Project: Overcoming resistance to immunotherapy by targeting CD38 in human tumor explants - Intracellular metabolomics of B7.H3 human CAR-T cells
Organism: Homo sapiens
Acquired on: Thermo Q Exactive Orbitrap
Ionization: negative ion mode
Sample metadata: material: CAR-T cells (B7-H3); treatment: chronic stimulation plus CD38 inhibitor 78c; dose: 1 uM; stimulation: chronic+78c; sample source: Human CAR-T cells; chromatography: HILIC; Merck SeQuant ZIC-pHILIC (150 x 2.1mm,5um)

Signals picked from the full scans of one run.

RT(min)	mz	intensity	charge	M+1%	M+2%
1.92	124.051	7.1e5	-	-	-
1.92	292.891	7.0e5	-	-	-
1.92	135.067	6.7e5	-	-	-
1.92	164.046	6.6e5	-	-	-
1.92	137.035	6.6e5	-	-	-
1.92	201.078	6.6e5	-	-	-
1.92	228.089	6.1e5	-	-	-
1.92	166.062	6.0e5	-	-	-
1.92	150.031	6.0e5	-	-	-
1.92	173.046	6.0e5	-	-	-
1.92	108.020	5.9e5	-	-	-
1.92	146.072	5.9e5	-	-	-
1.92	146.036	5.8e5	-	-	-
1.92	205.073	5.7e5	-	-	-
1.92	125.035	5.7e5	-	-	-
1.92	138.067	5.6e5	-	-	-
1.92	133.040	5.5e5	-	-	-
1.92	184.062	5.5e5	-	-	-
1.92	191.057	5.5e5	-	-	-
1.92	210.078	5.4e5	-	-	-
1.92	123.020	5.4e5	-	-	-
1.92	225.089	5.3e5	-	-	-
1.92	193.073	5.2e5	-	-	-
1.92	185.083	5.1e5	-	-	-
1.92	174.067	4.7e5	-	-	-
1.92	255.100	4.6e5	-	-	-
1.92	176.046	4.6e5	-	-	-
1.92	191.093	4.5e5	-	-	-
1.92	116.025	4.5e5	-	-	-
1.92	213.089	4.4e5	-	-	-
1.92	204.089	4.4e5	-	-	-
1.92	203.093	4.2e5	-	-	-
1.92	151.051	4.2e5	-	-	-
1.92	218.068	4.2e5	-	-	-
1.92	243.099	4.2e5	-	-	-
1.92	232.083	4.2e5	-	-	-
1.92	194.940	4.2e5	-	-	-
1.92	188.057	4.1e5	-	-	-
1.92	217.073	4.1e5	-	-	-
1.92	120.020	4.0e5	-	-	-
1.92	108.056	4.0e5	-	-	-
1.92	111.020	4.0e5	-	-	-
1.92	241.084	3.9e5	-	-	-
1.92	135.020	3.9e5	-	-	-
1.92	174.078	3.9e5	-	-	-
1.92	212.094	3.9e5	-	-	-
1.92	183.067	3.8e5	-	-	-
1.92	139.051	3.8e5	-	-	-
1.92	110.036	3.7e5	-	-	-
1.92	203.057	3.7e5	-	-	-
1.92	244.084	3.6e5	-	-	-
1.92	158.047	3.6e5	-	-	-
1.92	149.035	3.6e5	-	-	-
1.92	230.104	3.6e5	-	-	-
1.92	190.062	3.6e5	-	-	-
1.92	162.078	3.5e5	-	-	-
1.92	162.031	3.5e5	-	-	-
1.92	211.073	3.5e5	-	-	-
1.92	173.957	3.5e5	-	-	-
1.92	223.073	3.3e5	-	-	-
1.92	138.031	3.3e5	-	-	-
1.92	226.073	3.2e5	-	-	-
1.92	164.083	3.2e5	-	-	-
1.92	246.099	3.2e5	-	-	-
1.92	257.115	3.2e5	-	-	-
1.92	165.078	3.2e5	-	-	-
1.92	219.088	3.1e5	-	-	-
1.92	177.041	3.1e5	-	-	-
1.92	218.104	3.1e5	-	-	-
1.92	135.031	3.1e5	-	-	-
1.92	158.072	2.9e5	-	-	-
1.92	172.051	2.9e5	-	-	-
1.92	153.030	2.8e5	-	-	-
1.92	240.089	2.8e5	-	-	-
1.92	215.057	2.8e5	-	-	-
1.92	156.056	2.8e5	-	-	-
1.92	230.068	2.6e5	-	-	-
1.92	161.083	2.6e5	-	-	-
1.92	147.031	2.6e5	-	-	-
1.92	253.084	2.6e5	-	-	-
1.92	155.036	2.5e5	-	-	-
1.92	174.954	2.5e5	-	-	-
1.92	282.110	2.4e5	-	-	-
1.92	201.067	2.4e5	-	-	-
1.92	127.051	2.3e5	-	-	-
1.92	189.041	2.2e5	-	-	-
1.92	139.015	2.1e5	-	-	-
1.92	251.105	2.0e5	-	-	-
1.92	216.052	2.0e5	-	-	-
1.92	285.206	2.0e5	-	-	-
1.92	253.144	1.9e5	-	-	-
1.92	261.058	1.9e5	-	-	-
1.92	229.072	1.9e5	-	-	-
1.92	433.030	1.8e5	-	-	-
1.94	209.094	4.9e5	-	-	-
1.94	299.114	4.7e5	-	-	-
1.94	329.125	3.2e5	-	-	-
1.94	153.092	1.8e5	-	-	-
1.94	272.883	1.7e5	-	-	-
1.94	401.110	1.7e5	-	-	-
1.96	149.009	8.9e5	-	-	-
1.96	166.040	8.4e5	-	-	-
1.96	385.115	2.0e5	-	-	-
1.96	556.325	1.7e5	-	-	-
1.98	211.134	2.5e5	-	-	-
1.98	199.134	1.9e5	-	-	-
2.00	227.038	1.1e6	1	11	-
2.00	201.113	5.1e5	-	-	-
2.00	667.190	3.1e5	-	-	-
2.00	155.107	3.1e5	-	-	-
2.00	417.073	2.6e5	-	-	-
2.00	249.032	2.2e5	-	-	-
2.00	498.289	1.9e5	-	-	-
2.02	507.056	5.5e5	1	23	-
2.02	177.092	4.1e5	-	-	-
2.02	287.197	2.9e5	-	-	-
2.02	221.081	1.9e5	-	-	-
2.04	173.118	3.9e5	-	-	-
2.04	175.087	3.3e5	-	-	-
2.04	287.031	1.7e5	-	-	-
2.06	249.088	6.9e5	-	-	-
2.06	341.281	6.7e5	1	21	-
2.06	403.020	1.9e5	-	-	-
2.06	320.895	1.7e5	-	-	-
2.08	219.077	8.2e5	-	-	-
2.08	307.112	3.2e5	-	-	-
2.08	185.118	2.5e5	-	-	-
2.08	199.097	1.8e5	-	-	-
2.08	337.132	1.7e5	-	-	-
2.10	317.041	4.9e5	-	-	-
2.10	141.092	3.6e5	-	-	-
2.10	265.083	2.6e5	-	-	-
2.12	189.067	5.0e5	-	-	-
2.12	225.008	1.9e5	-	-	-
2.12	195.905	1.8e5	-	-	-
2.14	213.022	1.1e6	-	-	-
2.14	209.009	2.3e5	-	-	-
2.14	290.078	2.3e5	-	-	-
2.14	180.030	2.2e5	-	-	-
2.16	149.072	1.4e6	-	-	-
2.16	187.007	5.2e5	-	-	-
2.16	170.028	3.6e5	-	-	-
2.16	313.249	3.3e5	-	-	-
2.16	151.040	2.5e5	-	-	-
2.16	453.105	2.2e5	-	-	-
2.16	261.062	2.1e5	-	-	-
2.16	159.084	1.7e5	-	-	-
2.16	285.062	1.6e5	-	-	-
2.16	241.073	1.6e5	-	-	-
2.16	289.046	1.6e5	-	-	-
2.18	148.051	1.4e6	-	-	-
2.18	232.924	1.4e6	-	-	-
2.18	215.110	1.3e6	2	19	-
2.18	301.121	1.0e6	1	18	-
2.18	255.088	9.4e5	-	-	-
2.18	130.041	9.2e5	-	-	-
2.18	186.078	8.3e5	-	-	-
2.18	245.104	7.9e5	-	-	-
2.18	147.067	7.5e5	-	-	-
2.18	162.067	7.1e5	-	-	-
2.18	228.160	6.4e5	-	-	-
2.18	431.228	6.3e5	-	-	-
2.18	177.078	6.1e5	-	-	-
2.18	216.089	5.4e5	-	-	-
2.18	228.089	5.0e5	-	-	-
2.18	210.078	4.8e5	-	-	-
2.18	214.073	4.7e5	-	-	-
2.18	149.047	4.6e5	-	-	-
2.18	144.056	4.4e5	-	-	-
2.18	146.072	4.2e5	-	-	-
2.18	310.902	4.1e5	-	-	-
2.18	221.154	4.1e5	-	-	-
2.18	301.130	4.1e5	-	-	-
2.18	300.158	4.1e5	-	-	-
2.18	135.067	4.0e5	-	-	-
2.18	190.073	3.9e5	-	-	-
2.18	212.094	3.8e5	-	-	-
2.18	164.046	3.8e5	-	-	-
2.18	191.057	3.8e5	-	-	-
2.18	127.076	3.8e5	-	-	-
2.18	158.036	3.8e5	-	-	-
2.18	183.067	3.7e5	-	-	-
2.18	183.102	3.7e5	-	-	-
2.18	360.239	3.4e5	-	-	-
2.18	191.093	3.3e5	-	-	-
2.18	205.073	3.3e5	-	-	-
2.18	187.097	3.1e5	-	-	-
2.18	199.769	3.1e5	-	-	-
2.18	159.031	2.8e5	-	-	-
2.18	211.073	2.8e5	-	-	-
2.18	258.119	2.7e5	-	-	-
2.18	208.102	2.6e5	-	-	-
2.18	174.078	2.6e5	-	-	-
2.18	111.045	2.5e5	-	-	-
2.18	230.104	2.5e5	-	-	-
2.18	190.062	2.5e5	-	-	-
2.18	247.072	2.3e5	-	-	-
2.18	169.087	2.0e5	-	-	-
2.18	292.093	1.9e5	-	-	-
2.18	221.056	1.8e5	-	-	-
